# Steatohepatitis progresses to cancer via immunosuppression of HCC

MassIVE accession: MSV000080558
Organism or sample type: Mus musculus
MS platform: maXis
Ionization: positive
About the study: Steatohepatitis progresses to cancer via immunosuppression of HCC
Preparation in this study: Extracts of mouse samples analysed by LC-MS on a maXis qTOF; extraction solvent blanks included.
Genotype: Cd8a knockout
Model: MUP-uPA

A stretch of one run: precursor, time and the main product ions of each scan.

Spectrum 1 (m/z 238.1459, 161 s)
{[97.0701,3.8];[129.1049,4.3];[139.0536,3.6];[163.1228,4.5];[192.1449,21.7];[219.1370,6.5];[220.1384,46.7];[221.1389,9.0];[230.1125,3.9];[238.1448,100.0]}

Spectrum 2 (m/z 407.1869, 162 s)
{[86.0964,12.5];[162.0189,8.7];[179.0502,100.0];[193.1251,25.7];[211.1348,54.5];[227.1770,15.5];[371.1692,10.0];[389.1761,27.8];[391.1940,14.5];[405.1710,13.4]}

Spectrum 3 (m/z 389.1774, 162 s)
{[86.0958,83.5];[157.1021,35.7];[179.0500,86.9];[205.1000,34.0];[211.1347,100.0];[246.1278,42.7];[261.0917,29.3];[274.1216,85.8];[275.1268,31.0];[387.2524,32.0]}

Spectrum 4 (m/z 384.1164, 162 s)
{[86.0975,7.6];[120.0115,18.7];[151.1104,6.8];[151.9847,39.1];[152.9927,9.1];[215.1333,20.9];[268.1681,14.2];[382.2013,9.7];[382.2481,21.1];[384.1150,100.0]}

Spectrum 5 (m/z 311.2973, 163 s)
{[121.1033,20.9];[123.1197,28.6];[177.1691,13.4];[245.2298,15.9];[247.2457,33.2];[263.2376,29.9];[265.2563,38.8];[266.2574,17.0];[309.2804,17.0];[311.2933,100.0]}

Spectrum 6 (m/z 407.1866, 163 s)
{[136.0784,10.4];[162.0226,13.7];[179.0502,100.0];[193.1241,18.5];[197.0383,9.6];[211.1346,51.8];[227.1768,12.5];[389.1717,18.9];[391.1900,15.1];[405.1718,9.2]}

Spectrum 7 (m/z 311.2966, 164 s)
{[95.0870,26.7];[97.1017,63.0];[107.0897,24.0];[110.0733,37.0];[129.0984,26.3];[247.2456,41.2];[263.2426,23.7];[265.2517,32.4];[309.1352,25.6];[311.2967,100.0]}

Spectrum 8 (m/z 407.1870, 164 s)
{[86.0965,15.5];[116.0713,15.2];[165.1301,14.1];[177.0345,18.5];[179.0509,100.0];[193.1246,16.7];[211.1354,58.0];[213.1517,13.9];[389.1717,29.8];[391.1932,23.3]}

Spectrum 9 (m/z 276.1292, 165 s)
{[86.0962,20.5];[93.0691,3.3];[120.0819,100.0];[137.0975,3.8];[154.1238,5.2];[166.0852,9.2];[212.1151,8.9];[230.1234,3.4];[259.0998,5.4];[276.1289,61.2]}

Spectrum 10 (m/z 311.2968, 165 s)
{[116.0729,22.5];[120.0122,24.6];[155.1118,19.7];[247.2453,28.8];[263.2344,23.9];[265.2556,100.0];[266.2608,36.5];[277.1476,22.5];[300.6984,21.1];[311.2941,60.7]}

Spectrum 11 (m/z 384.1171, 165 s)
{[110.0713,24.8];[116.0714,22.8];[143.1154,14.6];[151.9839,36.1];[215.1308,31.9];[231.1749,14.5];[240.1748,24.8];[382.1866,18.6];[382.2410,21.8];[384.1172,100.0]}

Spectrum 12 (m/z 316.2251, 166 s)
{[86.0971,63.7];[139.1134,27.6];[157.1354,71.7];[179.0511,25.0];[185.1302,100.0];[188.0712,16.7];[203.1432,14.2];[205.1004,31.2];[245.1895,14.2];[316.2262,32.8]}

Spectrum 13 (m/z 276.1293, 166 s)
{[86.0962,47.6];[120.0821,100.0];[132.0125,3.2];[132.1034,4.9];[137.0972,3.3];[141.0745,3.2];[166.0875,9.9];[230.1197,4.6];[233.1662,3.3];[276.1297,41.1]}

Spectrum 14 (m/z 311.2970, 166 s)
{[83.0859,33.2];[84.0791,35.9];[110.0737,28.6];[111.0816,27.1];[111.1193,30.9];[149.1322,60.3];[245.2239,33.6];[247.2444,42.4];[265.2553,100.0];[311.2971,70.6]}

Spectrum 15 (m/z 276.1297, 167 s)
{[86.0959,49.4];[120.0814,100.0];[132.1057,7.0];[133.0988,4.8];[166.0864,13.0];[230.0954,4.6];[230.1221,6.9];[233.1678,7.5];[259.1331,5.5];[276.1330,45.3]}

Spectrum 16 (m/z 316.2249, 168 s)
{[86.0963,57.7];[132.1023,16.7];[139.1139,21.9];[157.1355,56.8];[179.0513,28.2];[185.1309,100.0];[186.1331,20.7];[188.0728,14.2];[205.0974,9.3];[316.2214,29.7]}

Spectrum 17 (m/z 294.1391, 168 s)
{[95.0857,15.5];[109.1020,27.6];[137.0972,23.8];[141.0745,23.6];[230.1224,35.2];[258.1147,38.8];[259.1092,16.1];[276.1265,80.0];[277.1122,16.4];[294.1387,100.0]}

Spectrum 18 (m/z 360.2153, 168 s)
{[116.0708,52.3];[120.0823,90.8];[200.1418,55.5];[201.1256,100.0];[228.1366,65.5];[229.0908,44.3];[229.1223,85.3];[247.1458,71.1];[263.1430,54.8];[360.2115,42.8]}

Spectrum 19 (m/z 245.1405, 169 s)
{[84.0794,30.1];[86.0974,23.7];[95.0858,21.5];[121.1014,31.1];[139.1141,21.0];[149.0961,21.9];[167.1131,21.9];[200.1693,38.8];[227.1248,22.8];[245.1377,100.0]}

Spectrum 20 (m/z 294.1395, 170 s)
{[88.0401,7.0];[109.1017,16.4];[141.0737,8.3];[155.1082,7.3];[230.1232,22.7];[258.1183,27.0];[259.1017,15.3];[276.1292,64.2];[277.1152,12.9];[294.1394,100.0]}

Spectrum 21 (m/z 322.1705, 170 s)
{[85.0659,8.5];[119.0878,7.2];[122.0282,11.1];[123.0807,6.3];[147.1187,23.9];[165.1292,33.6];[183.1398,41.1];[305.1425,36.9];[306.1476,8.2];[322.1702,100.0]}

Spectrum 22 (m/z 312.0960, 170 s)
{[120.0134,25.6];[135.1191,16.4];[151.9855,100.0];[153.9821,14.7];[162.0257,12.5];[179.0500,19.7];[247.2429,20.4];[265.2552,38.3];[276.0775,20.5];[312.0954,90.2]}

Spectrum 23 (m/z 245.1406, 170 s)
{[84.0815,15.5];[86.0946,12.0];[93.0710,15.2];[121.1040,30.3];[163.1142,14.0];[172.1456,14.0];[209.1208,19.5];[226.1087,12.8];[227.1324,16.9];[245.1403,100.0]}

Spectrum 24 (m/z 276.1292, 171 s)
{[86.0968,57.2];[120.0829,100.0];[133.1033,16.0];[137.0966,11.5];[139.1152,18.8];[140.0487,12.7];[141.1039,11.5];[239.1368,13.7];[259.0974,27.5];[276.1274,49.2]}

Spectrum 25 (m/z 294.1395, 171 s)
{[109.1023,18.9];[122.0285,11.8];[141.0741,13.4];[230.1230,31.8];[258.1186,28.0];[259.1002,14.3];[276.1282,79.0];[277.1197,10.3];[292.1235,11.5];[294.1382,100.0]}

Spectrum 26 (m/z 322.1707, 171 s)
{[85.0658,16.3];[99.0815,9.1];[121.1019,9.3];[123.1174,15.3];[147.1170,28.8];[165.1288,22.3];[183.1395,51.8];[201.1515,10.0];[305.1429,30.4];[322.1711,100.0]}

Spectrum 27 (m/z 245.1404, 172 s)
{[81.0746,10.9];[86.0971,25.6];[98.9735,9.3];[113.0218,9.3];[158.0882,8.7];[191.1454,10.4];[226.1489,9.0];[227.1250,13.6];[234.7675,9.0];[245.1395,100.0]}

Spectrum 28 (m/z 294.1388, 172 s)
{[109.1022,17.6];[122.0273,43.4];[171.1036,20.8];[203.0750,24.0];[230.1225,39.5];[258.1168,26.9];[276.1284,68.8];[277.1299,16.5];[292.1231,52.8];[294.1390,100.0]}

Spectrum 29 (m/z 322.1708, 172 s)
{[86.0957,7.4];[122.0290,5.9];[147.1171,21.8];[165.1295,10.1];[183.1389,26.3];[184.1392,5.2];[221.1472,5.5];[305.1427,26.9];[320.1537,10.5];[322.1702,100.0]}

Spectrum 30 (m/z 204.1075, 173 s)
{[81.0697,12.3];[84.0818,16.4];[99.0793,10.2];[120.0838,13.2];[126.0282,8.6];[129.1052,16.7];[158.1052,19.9];[165.0527,8.8];[187.0820,22.9];[204.1095,100.0]}

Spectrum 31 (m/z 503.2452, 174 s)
{[86.0955,15.7];[203.0509,17.5];[243.0815,49.8];[244.0849,12.3];[261.0926,13.8];[285.1336,8.1];[485.2293,13.1];[501.1974,11.8];[501.2543,8.5];[503.2421,100.0]}

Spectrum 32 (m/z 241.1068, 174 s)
{[84.0794,6.1];[116.0688,5.9];[117.0913,6.3];[121.0795,5.7];[139.1176,5.5];[148.0548,5.3];[182.7957,5.7];[220.1469,6.5];[223.1313,7.4];[241.1075,100.0]}

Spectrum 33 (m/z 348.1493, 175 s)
{[86.1002,14.7];[122.0284,22.3];[163.1112,22.5];[209.1187,20.1];[211.1329,14.0];[284.1349,14.1];[288.1248,21.8];[312.1277,26.6];[346.2339,15.7];[348.1481,100.0]}

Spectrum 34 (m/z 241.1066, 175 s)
{[81.0701,10.7];[86.0988,15.8];[122.0643,14.8];[177.0897,14.8];[195.1006,13.7];[205.0506,11.3];[222.1488,11.7];[223.0945,33.7];[226.1449,10.0];[241.1067,100.0]}

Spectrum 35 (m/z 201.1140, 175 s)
{[86.0985,10.6];[92.0497,7.6];[109.1000,19.8];[116.0756,18.2];[130.0756,7.6];[155.1075,28.5];[161.0715,11.1];[173.1194,100.0];[180.0826,8.7];[192.1361,10.9]}

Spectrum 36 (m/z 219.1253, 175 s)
{[109.1011,39.0];[119.0855,13.8];[120.0816,16.7];[148.0524,10.0];[155.1094,100.0];[156.1105,9.6];[173.1195,94.7];[174.1213,7.9];[175.1380,8.3];[201.1196,29.9]}

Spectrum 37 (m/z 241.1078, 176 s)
{[110.0731,12.9];[128.1449,9.5];[132.0951,11.4];[149.0969,11.7];[158.0463,9.0];[181.0972,9.5];[212.1298,12.9];[222.1564,9.0];[223.0996,14.2];[241.1069,100.0]}

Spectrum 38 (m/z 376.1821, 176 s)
{[86.0964,34.2];[116.0721,38.7];[120.0827,30.0];[155.0721,100.0];[237.1524,80.7];[243.1374,45.7];[245.1876,37.8];[255.1617,26.5];[358.1728,25.4];[376.1831,68.8]}

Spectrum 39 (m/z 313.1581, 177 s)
{[81.0691,7.5];[93.0714,7.2];[111.0793,7.0];[120.0821,100.0];[247.2406,11.3];[265.2534,15.9];[266.2563,13.8];[311.1634,12.1];[311.2985,29.5];[313.1613,33.0]}

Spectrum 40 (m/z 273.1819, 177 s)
{[86.0953,39.4];[107.0864,34.7];[116.0740,31.0];[118.0875,52.3];[120.0826,51.9];[128.1063,52.3];[132.1045,57.4];[139.1121,25.9];[156.1051,100.0];[256.1947,44.4]}

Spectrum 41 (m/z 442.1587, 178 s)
{[203.1446,10.5];[204.1073,12.6];[205.1610,7.9];[221.1580,12.2];[239.1658,13.2];[326.1814,23.8];[344.1911,24.9];[424.1495,20.9];[425.1325,11.4];[442.1578,100.0]}

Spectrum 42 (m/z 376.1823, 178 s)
{[86.0954,57.0];[116.0707,58.5];[137.0603,63.1];[155.0711,100.0];[197.1315,29.8];[237.1504,82.5];[255.1691,29.8];[358.1725,38.9];[374.2269,39.5];[376.1803,85.1]}

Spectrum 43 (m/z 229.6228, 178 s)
{[102.0840,20.8];[110.0527,29.4];[110.0707,25.6];[111.0616,47.9];[139.0927,21.8];[144.0831,47.4];[153.0906,46.0];[162.0974,28.4];[176.0927,100.0];[185.0974,82.0]}

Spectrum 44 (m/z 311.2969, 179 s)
{[81.0708,16.3];[116.0699,14.5];[120.0817,100.0];[121.1057,13.7];[139.0532,16.9];[166.0842,15.3];[247.2419,19.8];[263.2377,19.4];[265.2551,38.0];[311.2992,38.8]}

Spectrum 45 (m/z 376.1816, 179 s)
{[86.0964,31.3];[116.0733,45.0];[137.0612,43.8];[155.0695,49.8];[233.1659,32.2];[237.1498,100.0];[243.1336,29.9];[255.1604,71.6];[374.2158,34.4];[376.1830,94.1]}

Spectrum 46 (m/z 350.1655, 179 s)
{[122.0277,33.5];[157.1343,31.0];[185.1306,25.8];[211.1344,27.8];[224.1113,30.8];[242.1237,37.1];[288.1284,100.0];[312.1284,21.1];[332.1546,38.0];[348.1515,39.6]}

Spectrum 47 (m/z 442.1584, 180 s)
{[203.1463,11.3];[204.1076,20.5];[205.1598,10.3];[215.1422,19.4];[221.1546,16.4];[326.1808,26.9];[344.1900,29.9];[424.1490,22.8];[425.1381,11.4];[442.1587,100.0]}

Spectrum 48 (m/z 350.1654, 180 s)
{[120.0812,20.8];[151.1145,28.0];[157.1334,25.3];[185.1313,35.5];[211.1355,37.5];[242.1233,55.6];[288.1289,100.0];[332.1541,50.5];[333.1594,19.4];[348.1511,37.3]}

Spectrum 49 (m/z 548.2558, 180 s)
{[159.0974,7.8];[175.0902,12.0];[185.0739,6.6];[201.1048,7.9];[213.1242,9.4];[300.1344,17.6];[302.1533,17.9];[417.2164,15.4];[546.2408,8.6];[548.2557,100.0]}

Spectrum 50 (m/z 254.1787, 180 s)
{[93.0741,27.1];[137.0441,19.2];[137.0815,31.8];[177.1286,36.9];[194.1546,41.1];[195.1333,22.4];[236.1480,18.2];[237.1622,21.5];[239.1304,23.4];[254.1817,100.0]}

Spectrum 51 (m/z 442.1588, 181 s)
{[204.1071,11.7];[215.1388,15.5];[221.1579,9.2];[223.1707,9.5];[229.1561,9.6];[239.1681,13.6];[326.1820,21.1];[344.1928,20.1];[424.1480,22.2];[442.1586,100.0]}

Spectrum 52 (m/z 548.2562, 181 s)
{[157.0780,9.2];[175.0901,15.1];[300.1347,14.8];[302.1516,34.9];[303.1510,10.9];[417.2190,22.2];[431.1770,9.6];[545.2869,9.2];[546.2700,10.0];[548.2578,100.0]}

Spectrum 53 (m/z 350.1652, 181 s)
{[86.0942,26.4];[116.0719,20.3];[120.0830,33.4];[242.1238,55.5];[250.1557,20.1];[288.1279,100.0];[289.1313,30.4];[332.1564,51.3];[348.1531,25.5];[350.1683,20.7]}

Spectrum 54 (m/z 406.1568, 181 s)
{[122.0285,36.4];[161.0984,100.0];[166.0884,57.2];[177.0335,74.9];[207.1030,78.8];[225.1115,67.5];[243.1238,52.3];[371.1673,37.1];[389.1716,39.9];[404.1685,43.1]}

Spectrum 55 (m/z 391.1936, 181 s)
{[116.0719,48.0];[120.0808,22.1];[130.0657,28.7];[232.1132,27.8];[243.0796,21.0];[255.1620,21.9];[260.1100,35.5];[293.2176,34.3];[376.1795,21.9];[391.1944,100.0]}

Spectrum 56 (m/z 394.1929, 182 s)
{[116.0695,47.2];[120.0826,100.0];[195.1420,46.0];[237.1552,53.6];[255.1628,78.5];[293.2111,50.2];[311.2282,49.4];[376.1822,69.8];[392.1854,46.4];[394.1877,90.2]}

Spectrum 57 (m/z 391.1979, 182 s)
{[116.0718,43.4];[130.0662,38.7];[200.1406,21.9];[243.0793,21.2];[255.1612,24.4];[260.1024,34.4];[373.1390,28.9];[374.1634,23.6];[389.1755,33.3];[391.1936,100.0]}

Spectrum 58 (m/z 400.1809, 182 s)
{[116.0724,10.0];[146.0281,100.0];[147.0268,12.9];[171.1146,9.7];[175.0932,9.7];[204.0723,9.7];[381.2323,13.6];[398.1750,11.2];[398.2225,11.3];[400.1822,34.4]}

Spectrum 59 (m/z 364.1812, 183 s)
{[120.0818,16.6];[166.0888,20.7];[173.1305,91.9];[193.1638,26.1];[201.1256,100.0];[221.1554,54.6];[239.1662,42.0];[346.1685,82.9];[347.1752,19.1];[364.1818,46.4]}

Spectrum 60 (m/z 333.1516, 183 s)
{[86.0947,15.9];[120.0823,22.2];[154.1245,16.6];[184.1386,18.6];[205.1010,15.6];[230.1244,36.2];[242.1225,17.2];[288.1300,33.4];[331.2325,24.8];[333.1498,100.0]}

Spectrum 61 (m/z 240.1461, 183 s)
{[85.0275,100.0];[86.9907,64.5];[105.0017,62.6];[120.0831,45.8];[143.0992,70.1];[150.1069,66.4];[193.1602,81.3];[217.1390,59.8];[221.1144,54.2];[221.1572,51.4]}

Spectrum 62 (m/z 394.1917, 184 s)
{[116.0696,57.4];[120.0847,40.4];[122.0281,52.4];[200.1393,40.4];[227.1057,27.4];[228.1376,72.6];[255.1642,100.0];[374.1677,30.4];[376.1819,46.9];[392.1796,60.6]}

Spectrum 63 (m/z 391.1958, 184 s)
{[86.0983,38.1];[130.0644,22.7];[200.1415,51.6];[228.1354,35.0];[255.1646,36.7];[293.2134,24.9];[309.1450,31.9];[373.1477,52.1];[374.1631,23.2];[391.1940,100.0]}

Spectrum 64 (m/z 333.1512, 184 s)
{[120.0820,7.6];[122.0298,6.8];[162.0260,6.9];[166.0921,6.1];[171.1186,8.6];[172.1358,10.3];[212.1116,19.0];[230.1216,19.2];[331.2440,6.2];[333.1504,100.0]}

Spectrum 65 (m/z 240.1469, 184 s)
{[85.0280,20.6];[86.9913,38.1];[105.0014,100.0];[144.1055,33.7];[145.0598,19.0];[162.1144,24.2];[203.1410,18.2];[204.1241,27.0];[221.1540,18.7];[231.1140,16.7]}

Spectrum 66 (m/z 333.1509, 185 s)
{[86.0973,14.5];[137.0988,9.8];[143.1179,22.7];[154.1268,10.8];[166.0862,13.4];[171.1114,12.0];[212.1150,22.8];[230.1213,20.5];[315.1346,10.9];[333.1495,100.0]}

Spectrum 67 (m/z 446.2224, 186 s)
{[95.0853,22.0];[146.0277,47.4];[186.0591,25.2];[273.1851,28.9];[291.1980,37.6];[428.2125,100.0];[429.2151,28.9];[430.2302,24.4];[444.2296,22.9];[446.2251,80.3]}

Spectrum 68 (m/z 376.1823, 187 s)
{[86.0961,47.5];[120.0810,36.5];[213.1631,63.5];[217.1341,40.4];[237.1486,90.7];[255.1633,39.8];[323.1904,28.0];[342.1730,31.1];[358.1808,25.3];[376.1794,100.0]}

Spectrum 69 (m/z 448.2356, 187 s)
{[116.0713,62.5];[120.0813,52.1];[130.0520,51.3];[146.0259,54.7];[186.0566,42.2];[273.1855,43.8];[291.1984,96.1];[428.2074,100.0];[446.2270,86.8];[448.2354,73.8]}

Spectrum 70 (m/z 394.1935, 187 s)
{[116.0721,44.4];[164.0373,23.2];[201.1262,100.0];[229.1208,51.5];[240.1623,23.2];[255.1595,38.2];[293.2131,25.9];[374.1705,23.8];[392.1831,46.5];[394.1895,37.1]}

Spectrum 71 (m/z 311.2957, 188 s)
{[97.0981,17.9];[109.1020,20.5];[177.1647,17.0];[237.1511,19.0];[247.2449,67.3];[265.2561,45.2];[309.1319,31.0];[309.1638,20.2];[309.2099,22.7];[311.2974,100.0]}

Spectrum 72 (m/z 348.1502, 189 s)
{[86.0964,19.0];[120.0793,14.4];[130.0516,13.0];[157.1358,17.3];[185.1315,44.6];[266.1316,21.4];[284.1340,33.0];[332.1580,13.4];[346.1324,15.8];[348.1488,100.0]}

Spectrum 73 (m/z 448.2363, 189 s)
{[86.0970,36.5];[130.0533,89.6];[131.0877,36.8];[186.0640,34.1];[273.1863,62.6];[291.1982,78.3];[394.2117,33.0];[428.2096,62.9];[446.2289,50.3];[448.2412,100.0]}

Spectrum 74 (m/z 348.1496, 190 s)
{[86.0984,6.6];[135.1171,5.5];[157.1357,12.0];[185.1291,12.9];[284.1336,13.5];[302.1454,14.9];[330.1397,9.0];[332.1656,6.6];[346.1792,7.1];[348.1491,100.0]}

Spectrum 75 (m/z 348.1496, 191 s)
{[157.1366,20.1];[185.1295,18.9];[239.1154,10.5];[266.1258,11.0];[284.1343,13.7];[302.1442,12.7];[312.1247,9.6];[330.1303,10.1];[346.1425,11.1];[348.1500,100.0]}

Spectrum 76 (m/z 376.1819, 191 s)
{[120.0820,35.4];[139.0762,20.8];[185.1680,21.4];[188.0725,32.4];[205.1013,21.2];[213.1571,25.7];[237.1508,100.0];[245.1354,28.8];[255.1626,53.4];[376.1818,53.1]}

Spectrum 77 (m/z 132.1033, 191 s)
{[86.0957,100.0];[87.0996,6.3];[90.0494,6.6];[113.9612,4.0];[132.1031,89.9]}

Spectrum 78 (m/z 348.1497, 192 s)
{[86.0971,16.2];[151.1133,18.6];[157.1348,21.5];[185.1268,13.0];[257.1227,10.2];[266.1190,14.8];[284.1374,18.4];[330.1371,17.0];[346.1664,16.2];[348.1526,100.0]}

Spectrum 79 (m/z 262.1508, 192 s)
{[122.0306,10.1];[123.1167,13.2];[151.1168,5.3];[162.1123,5.9];[173.1227,6.0];[216.1401,9.8];[227.1258,6.1];[229.0799,4.7];[245.1413,6.8];[262.1481,100.0]}

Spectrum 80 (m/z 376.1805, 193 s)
{[86.0964,19.7];[120.0820,27.6];[205.1014,20.5];[213.1626,16.0];[217.1395,20.7];[237.1503,91.0];[238.1555,14.3];[255.1613,36.8];[358.1733,21.1];[376.1789,100.0]}

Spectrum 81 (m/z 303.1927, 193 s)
{[85.0412,12.8];[125.0987,11.8];[133.1081,6.5];[168.0653,7.0];[171.1055,8.5];[173.1184,6.2];[196.1350,6.6];[204.0885,6.2];[284.1534,14.7];[303.1934,100.0]}

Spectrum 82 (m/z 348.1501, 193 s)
{[126.0232,14.3];[157.1339,16.4];[217.1089,23.0];[249.1904,19.0];[259.1102,14.9];[303.1469,16.4];[329.1720,14.1];[330.1385,15.3];[346.2482,19.2];[348.1492,100.0]}

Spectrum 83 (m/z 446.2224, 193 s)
{[275.2061,10.5];[293.2131,12.0];[311.2279,9.6];[367.2650,11.2];[400.2155,10.9];[428.2103,32.5];[444.1775,9.5];[444.2020,17.9];[444.2952,10.5];[446.2214,100.0]}

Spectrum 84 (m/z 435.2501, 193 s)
{[187.1111,100.0];[255.1602,16.6];[256.1478,17.7];[274.1487,14.7];[313.2247,18.6];[432.3388,19.1];[433.1987,67.4];[433.2434,24.8];[433.3349,29.7];[435.2531,30.8]}

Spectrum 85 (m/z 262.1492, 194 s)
{[81.0680,4.2];[123.1198,8.5];[141.1303,10.7];[172.1171,6.2];[216.1064,4.5];[216.1404,7.3];[227.1322,4.6];[232.0841,4.8];[245.1397,5.2];[262.1497,100.0]}

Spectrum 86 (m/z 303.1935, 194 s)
{[85.0396,15.8];[121.1023,4.6];[132.0136,4.7];[168.0721,5.4];[168.1409,6.9];[196.1360,8.7];[240.1104,8.6];[258.1224,6.2];[284.1523,12.7];[303.1927,100.0]}

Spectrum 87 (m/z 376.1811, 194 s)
{[86.0973,17.6];[120.0134,24.0];[120.0823,28.1];[184.0448,16.8];[213.1605,18.7];[217.1389,23.8];[237.1479,30.1];[255.1591,33.3];[358.1747,19.5];[376.1798,100.0]}

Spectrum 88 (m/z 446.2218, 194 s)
{[86.0968,14.0];[188.0720,11.9];[189.1261,12.9];[207.1420,12.6];[289.1819,10.4];[291.1958,15.1];[367.2680,11.0];[428.2152,18.8];[444.1977,12.2];[446.2231,100.0]}

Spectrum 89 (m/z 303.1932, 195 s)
{[85.0404,5.1];[113.0588,5.2];[165.0921,4.6];[189.1126,4.6];[196.1337,9.1];[204.0854,4.5];[259.1099,5.0];[284.1484,10.4];[285.1608,4.5];[303.1938,100.0]}

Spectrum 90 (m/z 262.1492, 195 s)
{[95.0831,7.5];[119.0865,6.1];[122.0301,6.0];[123.1189,11.4];[149.0967,6.2];[209.1226,6.0];[216.1416,11.5];[221.1104,5.6];[227.1328,12.5];[262.1491,100.0]}

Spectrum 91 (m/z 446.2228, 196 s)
{[130.0478,22.6];[159.1188,16.9];[215.1452,15.6];[289.1772,19.4];[293.2109,34.0];[347.2534,16.0];[428.2115,23.2];[429.2091,20.2];[430.2218,21.1];[446.2215,100.0]}

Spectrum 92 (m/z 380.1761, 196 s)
{[86.0962,11.8];[120.0119,23.2];[120.0822,8.0];[185.1676,21.2];[213.1621,41.9];[214.1659,7.2];[362.1696,16.0];[378.1926,7.6];[378.2424,10.2];[380.1765,100.0]}

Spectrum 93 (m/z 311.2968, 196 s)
{[86.0966,37.2];[107.0867,44.6];[111.0828,45.0];[125.0985,50.6];[135.1179,45.0];[247.2408,63.2];[263.2376,48.5];[265.2534,85.7];[266.2589,60.2];[311.2994,100.0]}

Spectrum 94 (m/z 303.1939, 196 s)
{[85.0391,24.5];[86.0973,18.2];[87.0549,17.8];[117.0685,16.2];[265.1784,16.2];[268.1565,21.3];[284.1506,35.0];[286.1161,21.7];[301.1324,16.9];[303.1920,100.0]}

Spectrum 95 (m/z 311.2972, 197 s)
{[107.0869,20.8];[120.0804,31.0];[123.1159,34.5];[199.1727,21.1];[247.2458,34.2];[248.2506,43.6];[264.2480,22.5];[265.2563,72.2];[270.1385,19.3];[311.2983,100.0]}

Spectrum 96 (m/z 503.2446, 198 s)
{[86.0980,15.3];[243.0826,49.3];[261.0928,16.4];[289.1854,29.1];[307.1894,41.2];[467.2241,20.8];[485.2322,89.3];[486.2355,27.8];[501.2399,17.2];[503.2447,100.0]}

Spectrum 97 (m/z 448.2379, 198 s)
{[84.0447,23.8];[86.0967,15.6];[116.0694,20.0];[130.0512,100.0];[131.0516,15.2];[291.1982,17.5];[428.2130,27.0];[430.2231,16.7];[446.2231,78.9];[448.2382,38.6]}

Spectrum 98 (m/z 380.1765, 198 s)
{[120.0117,42.6];[120.0797,19.2];[185.1661,31.1];[213.1624,35.1];[280.1404,16.2];[360.1880,16.4];[362.1615,21.1];[378.2011,20.6];[378.2408,16.4];[380.1763,100.0]}

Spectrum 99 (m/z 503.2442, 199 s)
{[243.0811,40.7];[244.0837,12.3];[289.1823,30.1];[307.1922,44.7];[308.1890,10.8];[467.2241,46.9];[485.2315,100.0];[486.2344,28.7];[501.2352,11.8];[503.2428,73.0]}

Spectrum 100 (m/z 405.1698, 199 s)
{[116.0713,15.1];[125.0964,23.1];[162.0215,29.1];[179.0496,100.0];[191.1102,48.1];[209.1181,47.5];[227.1287,23.7];[324.2234,19.0];[325.2033,14.3];[403.1893,13.0]}
